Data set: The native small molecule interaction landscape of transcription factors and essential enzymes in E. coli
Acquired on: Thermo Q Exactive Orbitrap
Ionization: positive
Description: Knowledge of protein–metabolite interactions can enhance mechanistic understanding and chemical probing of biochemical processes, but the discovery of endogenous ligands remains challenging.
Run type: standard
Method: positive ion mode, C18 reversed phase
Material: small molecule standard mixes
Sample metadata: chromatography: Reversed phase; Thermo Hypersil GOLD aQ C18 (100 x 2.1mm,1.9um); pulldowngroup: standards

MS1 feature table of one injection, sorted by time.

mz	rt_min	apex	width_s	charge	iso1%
317.069	3.26	1.6e5	6	-	-
245.047	3.26	1.5e5	7	-	-
269.047	3.26	1.4e5	8	-	-
315.053	3.26	1.4e5	9	-	-
237.110	3.26	1.3e5	8	-	-
215.128	3.26	1.3e5	7	-	-
284.092	3.26	1.1e5	5	-	-
201.139	3.26	9.2e4	6	-	-
231.048	3.26	8.5e4	108	-	-
259.063	3.26	8.0e4	24	-	-
239.086	3.26	6.2e4	4	-	-
379.173	3.26	4.6e4	14	-	-
227.037	3.26	4.3e4	21	-	-
253.105	3.26	3.8e4	5	-	-
294.920	3.28	2.3e5	223	-	-
299.058	3.28	2.0e5	6	-	-
253.052	3.28	5.4e4	19	-	-
413.266	3.28	3.4e4	10	-	-
240.939	3.28	3.2e4	15	-	-
373.041	3.30	2.7e5	7	1	15
328.871	3.30	1.9e5	96	-	-
262.916	3.30	1.1e5	91	-	-
295.152	3.30	6.1e4	37	-	-
288.867	3.30	4.9e4	91	-	-
358.863	3.30	4.7e4	38	-	-
357.066	3.30	4.6e4	8	-	-
294.990	3.30	4.4e4	4	-	-
281.886	3.30	3.8e4	18	-	-
174.900	3.30	2.9e4	8	-	-
255.065	3.31	1.7e5	4	-	-
211.133	3.31	1.4e5	13	-	-
334.186	3.31	1.1e5	7	-	-
163.076	3.31	7.7e4	8	-	-
441.298	3.31	7.4e4	90	-	-
244.227	3.31	4.8e4	4	-	-
311.147	3.31	4.4e4	14	-	-
443.132	3.31	4.3e4	7	-	-
304.176	3.31	3.1e4	4	-	-
232.974	3.31	3.1e4	7	-	-
270.860	3.31	3.0e4	6	-	-
